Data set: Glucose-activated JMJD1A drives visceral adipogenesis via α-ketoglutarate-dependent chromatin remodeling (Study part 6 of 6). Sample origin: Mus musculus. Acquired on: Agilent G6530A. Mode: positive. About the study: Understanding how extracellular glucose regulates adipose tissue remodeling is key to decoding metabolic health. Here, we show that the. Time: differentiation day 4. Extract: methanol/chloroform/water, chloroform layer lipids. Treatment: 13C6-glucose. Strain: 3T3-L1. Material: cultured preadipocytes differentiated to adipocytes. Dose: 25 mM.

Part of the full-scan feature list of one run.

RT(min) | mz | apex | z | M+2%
14.68 | 778.703 | 7.4e2 | - | -
14.68 | 248.164 | 3.3e2 | - | -
14.68 | 129.055 | 3.0e2 | - | -
14.68 | 169.084 | 2.6e2 | - | -
14.69 | 775.712 | 1.0e3 | - | -
14.69 | 269.214 | 5.4e2 | - | -
14.70 | 115.077 | 3.3e2 | - | -
14.70 | 848.766 | 2.7e2 | - | -
14.70 | 308.295 | 2.7e2 | - | -
14.71 | 165.074 | 3.8e2 | - | -
14.71 | 426.371 | 3.4e2 | - | -
14.71 | 437.344 | 2.8e2 | - | -
14.71 | 155.108 | 2.5e2 | - | -
14.71 | 249.207 | 2.5e2 | - | -
14.72 | 102.127 | 5.0e2 | - | -
14.72 | 107.069 | 2.9e2 | - | -
14.72 | 388.271 | 2.8e2 | - | -
14.73 | 282.279 | 3.6e2 | - | -
14.73 | 809.739 | 3.0e2 | - | -
14.76 | 726.658 | 1.1e3 | 1 | 29
14.76 | 805.729 | 8.6e2 | 1 | 64
14.76 | 820.714 | 7.6e2 | 1 | -
14.76 | 428.380 | 3.8e2 | - | -
14.76 | 241.176 | 3.1e2 | - | -
14.76 | 810.740 | 3.0e2 | - | -
14.76 | 101.064 | 2.8e2 | - | -
14.76 | 847.733 | 2.6e2 | - | -
14.77 | 818.711 | 1.1e3 | - | -
14.77 | 864.707 | 3.0e2 | - | -
14.77 | 127.113 | 2.9e2 | - | -
14.77 | 197.082 | 2.9e2 | - | -
14.77 | 415.306 | 2.6e2 | - | -
14.78 | 814.677 | 4.6e2 | - | -
14.78 | 420.232 | 4.0e2 | - | -
14.78 | 183.094 | 4.0e2 | - | -
14.79 | 312.325 | 9.0e2 | - | -
14.79 | 763.711 | 3.0e2 | - | -
14.79 | 280.160 | 3.0e2 | - | -
14.79 | 239.150 | 2.7e2 | - | -
14.79 | 112.075 | 2.6e2 | - | -
14.79 | 202.147 | 2.6e2 | - | -
14.79 | 235.167 | 2.5e2 | - | -
14.80 | 755.684 | 1.1e3 | 1 | 46
14.80 | 759.695 | 5.5e2 | 1 | -
14.80 | 846.733 | 2.9e2 | - | -
14.80 | 177.114 | 2.8e2 | - | -
14.80 | 107.072 | 2.6e2 | - | -
14.80 | 226.200 | 2.5e2 | - | -
14.81 | 606.655 | 6.2e2 | 1 | -
14.81 | 758.691 | 4.6e2 | - | -
14.81 | 426.366 | 4.2e2 | - | -
14.81 | 219.175 | 3.0e2 | - | -
14.81 | 762.705 | 2.8e2 | - | -
14.81 | 155.072 | 2.5e2 | - | -
14.82 | 142.122 | 5.8e2 | - | -
14.82 | 606.647 | 5.8e2 | - | -
14.82 | 761.704 | 3.3e2 | - | -
14.82 | 207.162 | 3.3e2 | - | -
14.82 | 472.431 | 3.0e2 | - | -
14.82 | 133.086 | 3.0e2 | - | -
14.83 | 122.096 | 4.4e2 | - | -
14.84 | 281.208 | 3.7e2 | - | -
14.84 | 237.179 | 3.0e2 | - | -
14.86 | 393.290 | 4.9e2 | - | -
14.86 | 840.705 | 3.0e2 | - | -
14.86 | 448.287 | 3.0e2 | - | -
14.86 | 841.704 | 2.9e2 | - | -
14.87 | 127.082 | 3.2e2 | - | -
14.87 | 139.118 | 3.1e2 | - | -
14.89 | 789.730 | 1.0e3 | - | -
14.89 | 172.147 | 6.4e2 | - | -
14.90 | 854.777 | 3.0e2 | - | -
14.91 | 155.110 | 2.9e2 | - | -
14.91 | 434.247 | 2.5e2 | - | -
14.92 | 419.317 | 3.6e2 | - | -
14.92 | 165.080 | 2.6e2 | - | -
14.92 | 313.331 | 2.5e2 | - | -
14.93 | 821.737 | 6.3e2 | - | -
14.93 | 823.748 | 5.1e2 | - | -
14.94 | 815.743 | 9.8e2 | - | -
14.94 | 743.678 | 3.6e2 | - | -
14.94 | 744.691 | 3.4e2 | - | -
14.94 | 128.107 | 3.0e2 | - | -
14.96 | 832.735 | 5.0e2 | 1 | 68
14.96 | 831.715 | 4.0e2 | - | -
14.96 | 183.090 | 3.8e2 | - | -
14.96 | 448.283 | 2.9e2 | - | -
14.96 | 846.747 | 2.8e2 | - | -
14.97 | 832.724 | 5.3e2 | 1 | -
14.97 | 824.748 | 4.2e2 | - | -
14.98 | 252.187 | 7.5e2 | - | -
14.98 | 237.183 | 3.4e2 | - | -
14.98 | 202.144 | 3.2e2 | - | -
14.99 | 533.525 | 6.8e2 | 1 | -
14.99 | 101.108 | 5.2e2 | - | -
14.99 | 311.312 | 4.1e2 | - | -
14.99 | 365.361 | 3.9e2 | - | -
14.99 | 831.721 | 3.4e2 | - | -
14.99 | 848.766 | 3.3e2 | - | -
14.99 | 129.057 | 2.8e2 | - | -
14.99 | 880.794 | 2.5e2 | - | -
15.00 | 776.723 | 9.1e2 | - | -
15.00 | 781.717 | 7.1e2 | - | -
15.00 | 100.114 | 4.1e2 | - | -
15.00 | 114.109 | 4.1e2 | - | -
15.00 | 419.315 | 2.6e2 | - | -
15.01 | 777.726 | 8.4e2 | - | -
15.01 | 111.090 | 4.8e2 | - | -
15.01 | 280.160 | 4.0e2 | - | -
15.01 | 388.264 | 2.6e2 | - | -
15.02 | 783.729 | 4.2e2 | - | -
15.02 | 109.100 | 3.6e2 | - | -
15.02 | 123.051 | 2.6e2 | - | -
15.02 | 127.148 | 2.5e2 | - | -
15.03 | 551.585 | 7.7e2 | 1 | -
15.03 | 188.129 | 4.8e2 | - | -
15.03 | 142.125 | 4.4e2 | - | -
15.03 | 324.231 | 2.7e2 | - | -
15.04 | 373.257 | 2.6e2 | - | -
15.05 | 130.160 | 1.0e3 | - | -
15.05 | 185.115 | 4.1e2 | - | -
15.05 | 437.343 | 3.0e2 | - | -
15.05 | 297.243 | 3.0e2 | - | -
15.07 | 269.214 | 4.6e2 | - | -
15.08 | 282.280 | 3.1e2 | - | -
15.08 | 226.199 | 2.5e2 | - | -
15.09 | 536.606 | 3.9e2 | - | -
15.09 | 269.221 | 3.6e2 | - | -
15.10 | 833.748 | 4.9e2 | - | -
15.10 | 813.641 | 3.1e2 | 1 | 35
15.10 | 101.069 | 3.0e2 | - | -
15.11 | 866.721 | 6.4e2 | 1 | -
15.12 | 199.167 | 3.5e2 | - | -
15.15 | 860.769 | 4.4e2 | 1 | -
15.15 | 202.147 | 3.1e2 | - | -
15.15 | 311.309 | 3.0e2 | - | -
15.15 | 924.011 | 2.8e2 | - | -
15.17 | 850.759 | 7.4e2 | 1 | -
15.17 | 874.765 | 4.2e2 | 1 | -
15.17 | 101.105 | 3.5e2 | - | -
15.17 | 839.650 | 2.7e2 | - | -
15.18 | 838.777 | 6.1e2 | - | -
15.18 | 876.777 | 3.3e2 | 1 | -
15.18 | 863.768 | 3.2e2 | - | -
15.18 | 841.787 | 3.1e2 | - | -
15.18 | 840.787 | 2.9e2 | - | -
15.18 | 124.094 | 2.9e2 | - | -
15.18 | 900.784 | 2.6e2 | - | -
15.19 | 895.749 | 5.7e2 | 1 | -
15.19 | 269.215 | 4.9e2 | - | -
15.19 | 874.754 | 3.9e2 | 1 | -
15.19 | 547.470 | 3.1e2 | - | -
15.20 | 892.736 | 1.1e3 | 1 | -
15.20 | 284.295 | 5.7e2 | - | -
15.20 | 843.732 | 4.6e2 | - | -
15.20 | 533.545 | 4.5e2 | - | -
15.20 | 856.775 | 2.5e2 | - | -
15.21 | 532.542 | 6.9e2 | - | -
15.21 | 842.726 | 5.3e2 | 1 | -
15.22 | 116.110 | 5.5e2 | - | -
15.22 | 839.772 | 3.1e2 | 1 | -
15.23 | 241.216 | 2.6e2 | - | -
15.24 | 311.309 | 3.5e2 | - | -
15.24 | 117.090 | 3.0e2 | - | -
15.26 | 101.065 | 3.8e2 | - | -
15.26 | 133.087 | 3.7e2 | - | -
15.26 | 401.292 | 3.6e2 | - | -
15.28 | 130.158 | 9.2e2 | - | -
15.28 | 871.749 | 5.4e2 | 1 | -
15.28 | 226.196 | 3.6e2 | - | -
15.29 | 283.265 | 2.6e2 | - | -
15.30 | 862.764 | 4.3e2 | - | -
15.30 | 224.129 | 3.4e2 | - | -
15.31 | 864.764 | 3.2e2 | - | -
15.31 | 183.090 | 3.2e2 | - | -
15.31 | 880.749 | 3.1e2 | - | -
15.31 | 202.146 | 3.0e2 | - | -
15.31 | 109.072 | 2.8e2 | - | -
15.31 | 854.769 | 2.8e2 | - | -
15.31 | 280.165 | 2.6e2 | - | -
15.32 | 393.289 | 4.1e2 | - | -
15.32 | 237.182 | 3.5e2 | - | -
15.32 | 125.069 | 2.7e2 | - | -
15.33 | 296.243 | 6.8e2 | - | -
15.33 | 284.292 | 5.2e2 | - | -
15.34 | 174.129 | 6.2e2 | - | -
15.34 | 854.052 | 3.0e2 | - | -
15.34 | 880.735 | 3.0e2 | - | -
15.34 | 165.079 | 2.6e2 | - | -
15.35 | 142.124 | 5.5e2 | - | -
15.35 | 269.217 | 4.5e2 | - | -
15.35 | 428.381 | 4.4e2 | - | -
15.35 | 853.771 | 4.0e2 | - | -
15.35 | 897.762 | 3.6e2 | 1 | -
15.35 | 155.072 | 2.5e2 | - | -
15.36 | 116.106 | 6.9e2 | - | -
15.36 | 851.765 | 5.0e2 | - | -
15.36 | 280.159 | 3.4e2 | - | -
15.36 | 112.078 | 3.0e2 | - | -
15.36 | 101.069 | 2.8e2 | - | -
15.36 | 855.772 | 2.7e2 | - | -
15.38 | 362.341 | 2.9e2 | - | -
15.39 | 774.725 | 5.2e2 | - | -
15.39 | 775.726 | 4.6e2 | - | -
15.39 | 773.717 | 4.5e2 | - | -
15.39 | 406.216 | 3.7e2 | - | -
15.39 | 388.271 | 3.4e2 | - | -
15.39 | 297.244 | 3.2e2 | - | -
15.39 | 248.164 | 2.8e2 | - | -
15.39 | 141.114 | 2.6e2 | - | -
15.40 | 130.160 | 8.8e2 | - | -
15.40 | 860.760 | 5.2e2 | 1 | -
15.40 | 859.747 | 4.6e2 | - | -
15.40 | 777.734 | 4.2e2 | 1 | 55
15.40 | 107.071 | 2.6e2 | - | -
15.41 | 105.068 | 4.3e2 | - | -
15.41 | 188.128 | 4.3e2 | - | -
15.41 | 241.172 | 4.1e2 | - | -
15.41 | 123.051 | 2.5e2 | - | -
15.42 | 851.774 | 4.5e2 | - | -
15.42 | 863.766 | 3.0e2 | - | -
15.42 | 793.703 | 2.6e2 | - | -
15.43 | 185.116 | 3.8e2 | - | -
15.43 | 183.086 | 3.2e2 | - | -
15.43 | 127.082 | 3.1e2 | - | -
15.43 | 127.110 | 3.1e2 | - | -
15.43 | 241.214 | 2.8e2 | - | -
15.43 | 776.727 | 2.7e2 | - | -
15.43 | 856.748 | 2.6e2 | - | -
15.43 | 144.105 | 2.5e2 | - | -
15.44 | 419.314 | 3.1e2 | - | -
15.44 | 145.101 | 2.5e2 | - | -
15.45 | 815.770 | 4.8e2 | - | -
15.46 | 435.320 | 2.6e2 | - | -
15.47 | 172.146 | 7.0e2 | - | -
15.47 | 296.239 | 6.5e2 | - | -
15.47 | 203.123 | 3.3e2 | - | -
15.47 | 883.754 | 2.5e2 | 1 | -
15.49 | 300.255 | 3.2e2 | - | -
15.49 | 117.092 | 2.6e2 | - | -
15.50 | 426.372 | 3.5e2 | - | -
15.50 | 107.069 | 3.4e2 | - | -
15.50 | 127.114 | 3.3e2 | - | -
15.50 | 854.059 | 3.0e2 | - | -
15.50 | 815.650 | 2.9e2 | 1 | -
15.51 | 219.175 | 2.5e2 | - | -
15.52 | 882.754 | 3.2e2 | - | -
15.53 | 155.108 | 3.0e2 | - | -
15.54 | 174.126 | 7.2e2 | - | -
15.54 | 420.228 | 2.5e2 | - | -
15.54 | 182.189 | 2.5e2 | - | -
15.55 | 283.263 | 3.2e2 | - | -
15.55 | 845.812 | 2.6e2 | - | -
15.56 | 841.671 | 4.8e2 | - | -
15.56 | 859.764 | 4.0e2 | - | -
15.56 | 549.486 | 3.1e2 | - | -
15.56 | 865.789 | 3.0e2 | - | -
15.56 | 237.184 | 2.7e2 | - | -
15.57 | 296.242 | 6.1e2 | - | -
15.57 | 807.743 | 3.5e2 | - | -
15.57 | 472.431 | 2.5e2 | - | -
15.59 | 109.075 | 3.2e2 | - | -
15.60 | 426.366 | 4.1e2 | - | -
15.61 | 860.779 | 5.7e2 | - | -
15.61 | 297.242 | 3.0e2 | - | -
15.61 | 112.075 | 2.6e2 | - | -
15.62 | 172.144 | 4.7e2 | - | -
15.62 | 207.161 | 3.4e2 | - | -
15.62 | 144.101 | 3.4e2 | - | -
15.63 | 863.788 | 5.9e2 | 1 | -
15.63 | 172.147 | 4.9e2 | - | -
15.63 | 899.766 | 2.9e2 | - | -
15.64 | 861.791 | 1.1e3 | - | -
15.64 | 860.784 | 1.0e3 | - | -
15.64 | 877.781 | 7.3e2 | 1 | 40
15.64 | 102.127 | 4.5e2 | - | -
15.64 | 904.794 | 2.6e2 | - | -
15.64 | 867.806 | 2.6e2 | 1 | -
15.64 | 881.800 | 2.6e2 | - | -
15.64 | 131.163 | 2.5e2 | - | -
15.65 | 786.735 | 5.7e2 | 1 | 65
15.65 | 790.747 | 4.2e2 | 1 | -
15.66 | 789.743 | 3.7e2 | - | -
15.66 | 793.752 | 3.4e2 | - | -
15.66 | 282.277 | 3.0e2 | - | -
15.66 | 888.793 | 2.9e2 | - | -
15.66 | 255.230 | 2.5e2 | - | -
15.67 | 905.792 | 2.7e2 | - | -
15.68 | 920.770 | 6.0e2 | 1 | 37
15.68 | 165.077 | 2.8e2 | - | -
15.70 | 252.190 | 6.8e2 | - | -
15.70 | 194.116 | 5.5e2 | - | -
15.71 | 902.789 | 3.6e2 | - | -
15.71 | 890.805 | 3.2e2 | - | -
15.71 | 866.795 | 2.8e2 | - | -
15.72 | 280.165 | 3.4e2 | - | -
15.73 | 827.781 | 7.0e2 | - | -
15.73 | 241.176 | 3.7e2 | - | -
15.74 | 311.313 | 3.8e2 | - | -
15.74 | 127.081 | 3.2e2 | - | -
15.75 | 899.779 | 6.5e2 | 1 | -
15.75 | 297.243 | 2.7e2 | - | -
15.75 | 219.177 | 2.6e2 | - | -
15.76 | 237.181 | 3.4e2 | - | -
15.77 | 252.187 | 7.1e2 | - | -
15.77 | 864.781 | 4.8e2 | - | -
15.77 | 111.117 | 3.0e2 | - | -
15.77 | 226.196 | 2.9e2 | - | -
15.77 | 903.796 | 2.8e2 | - | -
15.78 | 426.372 | 3.4e2 | - | -
15.81 | 205.142 | 2.6e2 | - | -
15.81 | 219.177 | 2.6e2 | - | -
15.82 | 875.781 | 1.1e3 | - | -
15.82 | 866.784 | 4.1e2 | - | -
15.82 | 890.790 | 3.0e2 | - | -
15.82 | 373.258 | 2.9e2 | - | -
15.82 | 112.078 | 2.8e2 | - | -
15.83 | 188.129 | 4.7e2 | - | -
15.83 | 109.101 | 3.8e2 | - | -
15.83 | 778.726 | 3.2e2 | 1 | -
15.84 | 922.788 | 6.7e2 | - | -
15.84 | 892.781 | 2.6e2 | - | -
15.85 | 387.274 | 6.6e2 | - | -
15.85 | 854.791 | 3.6e2 | - | -
15.85 | 155.070 | 3.2e2 | - | -
15.85 | 858.767 | 3.1e2 | - | -
15.86 | 142.124 | 4.6e2 | - | -
15.86 | 908.763 | 3.0e2 | 1 | -
15.87 | 280.162 | 4.0e2 | - | -
15.87 | 185.115 | 3.0e2 | - | -
15.88 | 269.214 | 4.9e2 | - | -
15.88 | 878.802 | 4.1e2 | - | -
15.88 | 101.064 | 3.1e2 | - | -
15.88 | 282.279 | 2.7e2 | - | -
15.89 | 114.109 | 6.5e2 | - | -
15.89 | 281.211 | 3.3e2 | - | -
15.89 | 168.039 | 2.6e2 | - | -
15.89 | 114.091 | 2.6e2 | - | -
15.91 | 867.788 | 8.5e2 | 1 | -
15.92 | 802.755 | 1.1e3 | - | -
15.92 | 804.759 | 1.0e3 | - | -
15.92 | 869.799 | 5.2e2 | 1 | 66
15.92 | 241.173 | 3.6e2 | - | -
15.92 | 887.777 | 3.2e2 | - | -
15.93 | 805.766 | 9.2e2 | 1 | 76
15.93 | 884.771 | 3.9e2 | 1 | -
15.93 | 448.287 | 3.6e2 | - | -
15.93 | 313.331 | 2.7e2 | - | -
15.94 | 252.190 | 7.9e2 | - | -
15.94 | 100.112 | 4.2e2 | - | -
15.95 | 172.146 | 7.2e2 | 1 | -
15.95 | 888.787 | 3.2e2 | - | -
15.96 | 122.091 | 3.3e2 | - | -
15.96 | 857.789 | 2.6e2 | - | -
15.99 | 841.806 | 8.0e2 | - | -
15.99 | 843.814 | 5.2e2 | - | -
15.99 | 237.183 | 3.8e2 | - | -
15.99 | 845.817 | 2.8e2 | - | -
16.01 | 255.232 | 4.8e2 | - | -
16.01 | 347.242 | 3.2e2 | - | -
16.02 | 843.683 | 3.9e2 | - | -
16.02 | 549.488 | 3.5e2 | 1 | -
16.03 | 252.187 | 7.6e2 | - | -
16.03 | 897.772 | 7.3e2 | - | -
16.03 | 551.501 | 3.5e2 | - | -
16.03 | 868.809 | 3.4e2 | - | -
16.04 | 864.802 | 1.1e3 | - | -
16.04 | 362.340 | 3.4e2 | - | -
16.05 | 174.128 | 8.2e2 | - | -
16.06 | 898.778 | 8.4e2 | - | -
16.07 | 101.105 | 3.6e2 | - | -
16.08 | 207.162 | 4.2e2 | - | -
16.08 | 203.120 | 3.0e2 | - | -
16.09 | 125.070 | 2.9e2 | - | -
16.11 | 296.243 | 6.5e2 | - | -
16.11 | 867.813 | 4.8e2 | - | -
16.11 | 165.077 | 3.1e2 | - | -
16.11 | 854.055 | 3.0e2 | - | -
16.11 | 496.542 | 2.6e2 | - | -
16.11 | 129.055 | 2.5e2 | - | -
16.12 | 890.810 | 6.0e2 | - | -
16.12 | 124.090 | 3.0e2 | - | -
16.13 | 922.783 | 9.9e2 | 1 | -
16.14 | 283.264 | 2.9e2 | - | -
16.14 | 107.072 | 2.8e2 | - | -
16.15 | 174.126 | 7.0e2 | - | -
16.15 | 122.094 | 3.7e2 | - | -
16.16 | 891.813 | 3.8e2 | - | -
16.17 | 827.776 | 6.4e2 | - | -
16.17 | 122.097 | 5.4e2 | - | -
16.18 | 906.810 | 3.3e2 | 1 | -
16.18 | 808.735 | 2.6e2 | - | -
16.19 | 886.805 | 4.1e2 | 1 | 91
16.19 | 282.277 | 3.3e2 | - | -
16.19 | 241.174 | 3.0e2 | - | -
16.19 | 219.176 | 2.7e2 | - | -
16.19 | 139.119 | 2.6e2 | - | -
16.20 | 902.804 | 9.0e2 | 1 | 75
16.20 | 815.766 | 8.9e2 | 1 | -
16.20 | 817.776 | 5.9e2 | - | -
